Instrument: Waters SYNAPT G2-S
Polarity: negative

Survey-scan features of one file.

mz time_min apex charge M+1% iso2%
291.014 2.04 2.8e3 - - -
343.098 2.04 2.6e3 - - -
292.082 2.04 2.3e3 - - -
162.022 2.04 2.3e3 - - -
164.034 2.04 2.0e3 - - -
530.113 2.04 1.5e3 - - -
188.985 2.12 1.3e6 - - -
182.027 2.12 3.5e5 - - -
121.029 2.12 2.5e5 - - -
109.029 2.12 1.7e5 - - -
181.049 2.12 7.0e4 - - -
204.980 2.12 4.5e4 - - -
305.029 2.12 4.5e4 - - -
311.067 2.12 3.6e4 - - -
313.052 2.12 2.1e4 - - -
119.050 2.12 1.1e4 - - -
338.083 2.12 5.5e3 - - -
137.060 2.12 3.3e3 - - -
145.049 2.12 3.2e3 - - -
353.082 2.12 3.1e3 - - -
395.022 2.12 2.6e3 - - -
293.120 2.12 2.4e3 - - -
301.089 2.12 2.0e3 - - -
387.088 2.12 1.7e3 - - -
387.123 2.12 1.7e3 - - -
261.005 2.18 9.9e4 1 8 -
230.011 2.18 8.1e4 - - -
275.997 2.18 5.2e4 1 22 -
211.059 2.18 1.4e4 - - -
247.026 2.18 1.2e4 - - -
273.004 2.18 8.6e3 - - -
201.111 2.18 5.7e3 - - -
197.044 2.18 4.4e3 - - -
160.039 2.18 3.8e3 - - -
303.141 2.18 3.3e3 - - -
213.075 2.18 2.9e3 - - -
149.060 2.18 2.8e3 - - -
333.150 2.18 2.5e3 - - -
379.155 2.18 2.0e3 - - -
274.983 2.18 1.4e3 - - -
172.990 2.26 9.0e5 - - -
369.077 2.26 4.6e4 - - -
275.020 2.26 2.0e4 - - -
341.083 2.26 1.5e4 - - -
258.989 2.26 1.4e4 - - -
151.039 2.26 9.2e3 - - -
272.020 2.26 4.6e3 - - -
179.034 2.26 3.6e3 - - -
359.093 2.26 2.8e3 - - -
385.108 2.26 2.8e3 - - -
163.039 2.26 2.3e3 - - -
445.199 2.26 1.9e3 - - -
209.043 2.26 1.7e3 - - -
429.130 2.26 1.4e3 - - -
257.100 2.26 1.3e3 - - -
245.010 2.32 7.1e5 - - -
203.000 2.32 1.9e5 - - -
371.092 2.32 1.9e5 1 15 -
218.995 2.32 1.2e5 - - -
393.074 2.32 2.8e4 - - -
159.065 2.32 2.5e4 - - -
165.055 2.32 2.2e4 - - -
383.092 2.32 1.1e4 - - -
377.139 2.32 1.1e4 1 19 -
242.994 2.32 8.3e3 - - -
270.989 2.32 8.1e3 - - -
161.023 2.32 7.8e3 - - -
240.978 2.32 7.1e3 - - -
401.102 2.32 6.7e3 - - -
244.026 2.32 6.2e3 - - -
359.129 2.32 6.1e3 - - -
327.067 2.32 5.8e3 - - -
259.116 2.32 5.5e3 - - -
399.121 2.32 4.6e3 - - -
195.065 2.32 3.2e3 - - -
409.147 2.32 3.0e3 - - -
231.030 2.32 2.2e3 - - -
416.157 2.32 2.1e3 - - -
212.001 2.40 2.8e6 - - -
178.050 2.40 1.2e6 1 8 -
399.159 2.40 7.2e4 1 19 -
289.035 2.40 3.2e4 - - -
146.063 2.40 1.5e4 - - -
128.035 2.40 7.5e3 - - -
241.106 2.40 5.1e3 - - -
255.085 2.40 4.0e3 - - -
206.080 2.40 2.4e3 - - -
305.120 2.40 2.3e3 - - -
403.154 2.40 1.8e3 - - -
355.097 2.40 1.6e3 - - -
417.132 2.40 1.3e3 - - -
287.019 2.46 3.2e5 - - -
379.085 2.46 1.5e5 - - -
241.117 2.46 7.5e4 1 13 2
401.174 2.46 2.9e4 1 17 -
207.065 2.46 1.7e4 - - -
239.090 2.46 7.9e3 - - -
373.108 2.46 5.5e3 - - -
335.129 2.46 3.8e3 - - -
397.107 2.46 3.7e3 - - -
395.090 2.46 2.3e3 - - -
383.038 2.46 2.2e3 - - -
443.184 2.46 2.1e3 - - -
347.129 2.46 1.8e3 - - -
361.109 2.46 1.7e3 - - -
127.076 2.46 1.7e3 - - -
425.101 2.46 1.3e3 - - -
371.128 2.52 2.1e4 - - -
250.069 2.52 1.7e4 - - -
367.098 2.52 1.6e4 1 20 -
230.011 2.52 1.3e4 - - -
107.050 2.52 6.6e3 - - -
191.055 2.52 3.8e3 - - -
220.060 2.52 3.4e3 - - -
415.026 2.52 3.3e3 - - -
331.045 2.52 2.7e3 - - -
357.113 2.52 2.6e3 1 28 -
471.177 2.52 2.6e3 - - -
359.165 2.52 2.5e3 - - -
331.135 2.52 2.0e3 - - -
197.080 2.52 1.6e3 - - -
285.130 2.52 1.5e3 - - -
377.176 2.52 1.3e3 - - -
259.025 2.60 7.3e4 - - -
194.044 2.60 9.5e3 - - -
257.010 2.60 7.9e3 - - -
150.055 2.60 6.1e3 - - -
347.166 2.60 6.0e3 - - -
417.170 2.60 5.0e3 - - -
179.070 2.60 3.9e3 - - -
177.055 2.60 2.4e3 - - -
389.080 2.60 2.0e3 - - -
299.019 2.60 1.6e3 - - -
435.084 2.60 1.5e3 - - -
387.159 2.66 5.9e4 - - -
201.112 2.66 2.2e4 - - -
172.097 2.66 1.5e4 - - -
343.135 2.66 1.1e4 1 17 -
130.087 2.66 7.1e3 - - -
455.145 2.66 6.1e3 - - -
199.096 2.66 5.2e3 - - -
193.034 2.66 4.8e3 - - -
269.098 2.66 3.6e3 - - -
301.034 2.66 3.4e3 - - -
149.060 2.66 2.3e3 - - -
225.111 2.66 1.9e3 - - -
229.015 2.66 1.8e3 - - -
411.120 2.66 1.5e3 - - -
389.175 2.66 1.4e3 - - -
345.150 2.74 1.7e5 1 14 -
350.083 2.74 2.4e4 - - -
245.047 2.74 1.7e4 - - -
413.136 2.74 1.3e4 - - -
218.995 2.74 1.2e4 - - -
418.069 2.74 4.7e3 - - -
469.126 2.74 4.6e3 - - -
349.145 2.74 2.8e3 - - -
307.135 2.74 2.7e3 - - -
447.215 2.74 2.2e3 - - -
469.161 2.74 2.2e3 - - -
217.106 2.74 2.1e3 - - -
447.178 2.74 2.1e3 - - -
331.098 2.74 1.8e3 - - -
571.134 2.74 1.7e3 - - -
373.109 2.80 2.1e4 - - -
363.124 2.80 2.1e3 - - -
333.115 2.80 2.1e3 - - -
203.127 2.80 1.7e3 - - -
416.157 2.80 1.5e3 - - -
427.190 2.87 6.6e4 1 19 -
192.065 2.87 2.4e4 - - -
245.010 2.87 1.4e4 - - -
489.203 2.87 1.0e4 - - -
304.118 2.87 5.2e3 - - -
429.205 2.87 5.2e3 1 15 -
299.074 2.87 4.0e3 - - -
148.076 2.87 4.0e3 - - -
173.081 2.87 3.9e3 - - -
465.189 2.87 2.8e3 - - -
287.147 2.87 2.1e3 - - -
254.993 2.87 1.8e3 - - -
187.006 2.93 3.6e6 1 7 -
107.050 2.93 2.1e5 - - -
495.214 2.93 1.4e4 - - -
194.045 2.99 4.7e5 - - -
150.056 2.99 3.5e5 - - -
273.004 2.99 3.2e4 1 11 -
195.065 2.99 1.6e4 - - -
193.049 2.99 8.5e3 - - -
557.248 2.99 3.1e3 - - -
217.016 2.99 2.7e3 - - -
137.024 2.99 2.5e3 - - -
121.029 2.99 2.0e3 - - -
263.051 2.99 1.5e3 - - -
421.163 2.99 1.4e3 - - -
203.000 3.07 5.0e4 - - -
255.132 3.07 3.6e4 - - -
165.055 3.07 2.4e4 - - -
401.137 3.07 9.7e3 - - -
401.175 3.07 5.6e3 - - -
383.092 3.07 5.5e3 - - -
447.214 3.07 4.6e3 - - -
403.191 3.07 3.4e3 - - -
459.143 3.13 2.1e4 - - -
481.124 3.13 5.8e3 - - -
237.073 3.13 5.4e3 - - -
161.023 3.13 3.4e3 - - -
527.240 3.13 3.3e3 - - -
171.102 3.13 3.2e3 - - -
469.124 3.13 1.9e3 - - -
439.116 3.13 1.7e3 - - -
497.229 3.21 2.1e4 - - -
375.124 3.21 5.6e3 1 19 -
439.153 3.21 5.4e3 - - -
239.088 3.21 4.1e3 - - -
199.096 3.21 3.6e3 - - -
373.109 3.21 2.9e3 - - -
397.143 3.21 2.5e3 - - -
301.162 3.21 2.0e3 - - -
335.167 3.21 1.7e3 - - -
362.157 3.21 1.6e3 - - -
321.151 3.27 2.3e4 - - -
212.001 3.27 6.8e3 - - -
389.137 3.27 3.3e3 - - -
299.157 3.27 2.7e3 - - -
381.111 3.27 2.2e3 - - -
393.112 3.27 1.5e3 - - -
267.131 3.35 1.1e4 - - -
163.039 3.35 7.3e3 - - -
341.119 3.35 3.6e3 - - -
555.232 3.35 3.5e3 - - -
369.112 3.35 1.8e3 - - -
541.253 3.35 1.5e3 - - -
236.090 3.40 1.1e4 - - -
449.193 3.46 1.5e4 1 22 -
453.167 3.46 5.7e3 - - -
471.175 3.46 4.8e3 - - -
313.032 3.46 2.8e3 - - -
403.153 3.46 2.0e3 1 22 -
347.165 3.54 5.5e3 1 22 -
363.160 3.54 3.7e3 1 16 -
135.044 3.54 3.4e3 - - -
359.166 3.54 1.5e3 - - -
425.174 3.54 1.4e3 - - -
197.080 3.60 3.5e4 - - -
219.062 3.60 2.7e4 1 9 -
153.091 3.60 1.1e4 - - -
387.196 3.60 9.7e3 1 16 -
287.047 3.60 3.7e3 - - -
185.080 3.60 2.2e3 - - -
141.091 3.60 2.0e3 - - -
455.181 3.60 1.9e3 - - -
399.120 3.60 1.8e3 1 16 -
257.148 3.68 9.2e3 - - -
273.004 3.68 3.1e3 - - -
207.062 3.68 2.9e3 - - -
361.144 3.74 3.8e4 1 16 -
265.056 3.74 2.5e4 - - -
383.126 3.74 1.1e4 1 15 -
243.121 3.74 2.9e3 - - -
495.213 3.74 2.3e3 - - -
333.151 3.74 1.6e3 - - -
325.088 3.82 2.1e4 - - -
393.075 3.82 7.0e3 - - -
193.034 3.82 5.8e3 - - -
321.151 3.82 2.1e3 - - -
385.163 3.87 3.1e4 1 19 8
199.006 3.87 4.4e3 - - -
447.216 3.87 2.4e3 - - -
449.195 3.93 5.9e3 - - -
289.163 3.93 4.5e3 - - -
399.160 3.93 3.1e3 - - -
471.177 3.93 2.5e3 - - -
453.132 3.93 1.7e3 - - -
248.958 3.93 1.4e3 - - -
425.138 4.01 3.4e4 - - -
447.119 4.01 1.2e4 - - -
273.041 4.01 7.6e3 - - -
201.022 4.01 2.9e3 - - -
457.127 4.01 1.6e3 - - -
245.137 4.07 2.1e3 - - -
183.102 4.07 1.3e3 - - -
121.029 4.15 6.9e3 - - -
287.146 4.15 1.6e3 - - -
447.180 4.20 1.9e3 - - -
187.097 4.28 1.2e5 - - -
209.078 4.28 6.4e4 - - -
485.159 4.28 5.4e4 - - -
125.097 4.28 2.2e4 - - -
345.151 4.28 2.1e4 - - -
572.243 4.28 7.6e3 - - -
277.064 4.28 7.4e3 - - -
375.160 4.28 1.9e3 1 23 -
539.239 4.28 1.5e3 1 36 -
532.138 4.28 1.4e3 - - -
259.026 4.34 1.2e4 - - -
427.191 4.34 3.2e3 1 23 -
396.107 4.34 1.9e3 - - -
541.254 4.34 1.6e3 - - -
373.146 4.40 2.1e3 - - -
364.044 4.40 1.5e3 - - -
349.182 4.40 1.4e3 1 18 -
449.195 4.48 1.9e4 1 20 -
243.122 4.48 7.6e3 - - -
471.176 4.48 5.5e3 - - -
265.104 4.48 3.4e3 - - -
525.225 4.48 2.4e3 - - -
225.112 4.48 1.4e3 - - -
269.148 4.54 4.2e5 1 11 1
495.214 4.54 6.5e4 - - -
337.133 4.54 2.4e4 - - -
145.061 4.54 8.3e3 - - -
361.145 4.54 7.7e3 - - -
429.158 4.54 6.4e3 - - -
368.075 4.54 3.0e3 - - -
405.118 4.54 2.8e3 - - -
345.151 4.62 4.5e5 1 13 2
405.170 4.62 1.9e5 1 17 3
137.024 4.62 4.7e4 - - -
413.136 4.62 3.4e4 1 17 -
427.151 4.62 2.7e4 - - -
485.158 4.62 1.3e4 - - -
691.303 4.62 1.3e4 - - -
361.181 4.62 5.1e3 1 23 -
481.122 4.62 3.5e3 - - -
443.124 4.62 1.5e3 - - -
433.201 4.62 1.4e3 - - -
383.147 4.67 6.7e3 1 18 -
201.021 4.67 5.6e3 - - -
493.200 4.67 3.7e3 - - -
373.179 4.67 2.4e3 - - -
273.041 4.75 1.6e4 - - -
481.235 4.75 3.9e3 - - -
217.016 4.75 2.9e3 - - -
273.167 4.75 2.1e3 - - -
363.160 4.75 1.9e3 - - -
185.117 4.75 1.8e3 - - -
319.187 4.81 1.4e4 - - -
267.120 4.81 3.8e3 - - -
549.222 4.81 2.0e3 - - -
403.107 4.81 1.6e3 - - -
345.150 4.87 3.1e5 1 14 -
413.135 4.87 4.2e4 1 18 -
389.084 4.87 2.5e4 - - -
429.187 4.87 7.6e3 - - -
481.121 4.87 6.9e3 1 19 -
411.066 4.87 5.0e3 - - -
549.107 4.87 4.5e3 - - -
385.163 4.87 4.4e3 - - -
383.164 4.87 3.4e3 - - -
393.232 4.87 2.8e3 - - -
199.096 4.87 2.7e3 - - -
617.090 4.87 2.0e3 - - -
444.064 4.87 1.9e3 - - -
490.067 4.87 1.6e3 - - -
385.143 4.95 3.8e3 1 29 -
355.097 5.00 3.2e3 - - -
185.117 5.08 1.6e3 - - -
514.228 5.08 1.5e3 - - -
345.150 5.14 2.4e4 1 17 -
425.174 5.14 8.1e3 1 24 -
413.135 5.14 4.5e3 - - -
243.121 5.14 4.4e3 - - -
263.002 5.14 2.6e3 - - -
265.103 5.14 2.5e3 - - -
239.901 5.14 2.2e3 - - -
493.158 5.14 2.0e3 - - -
199.132 5.14 1.9e3 - - -
130.966 5.14 1.8e3 - - -
273.168 5.22 6.3e3 - - -
455.147 5.22 3.0e3 - - -
263.126 5.22 2.9e3 - - -
248.958 5.22 2.1e3 - - -
477.095 5.28 6.9e3 1 26 -
499.076 5.28 2.7e3 1 28 -
174.955 5.33 4.6e3 1 7 -
342.097 5.33 4.2e3 - - -
211.096 5.33 2.0e3 - - -
381.113 5.47 4.1e3 - - -
273.168 5.47 3.8e3 - - -
405.170 5.47 3.7e3 - - -
112.985 5.47 2.9e3 - - -
145.930 5.47 2.7e3 - - -
383.166 5.47 2.3e3 - - -
341.153 5.47 1.4e3 - - -
235.924 5.47 1.4e3 - - -
199.096 5.55 3.8e3 - - -
221.078 5.55 3.4e3 1 12 -
203.128 5.55 3.1e3 - - -
185.117 5.55 3.0e3 - - -
320.149 5.55 2.7e3 - - -
539.239 5.55 2.4e3 - - -
439.153 5.61 1.2e5 1 20 -
461.134 5.61 3.7e4 1 21 -
449.194 5.69 3.0e3 - - -
377.176 5.69 2.8e3 - - -
113.024 5.74 6.7e3 - - -
383.165 5.80 1.2e4 - - -
347.166 5.80 7.8e3 1 21 -
213.021 5.80 5.4e3 - - -
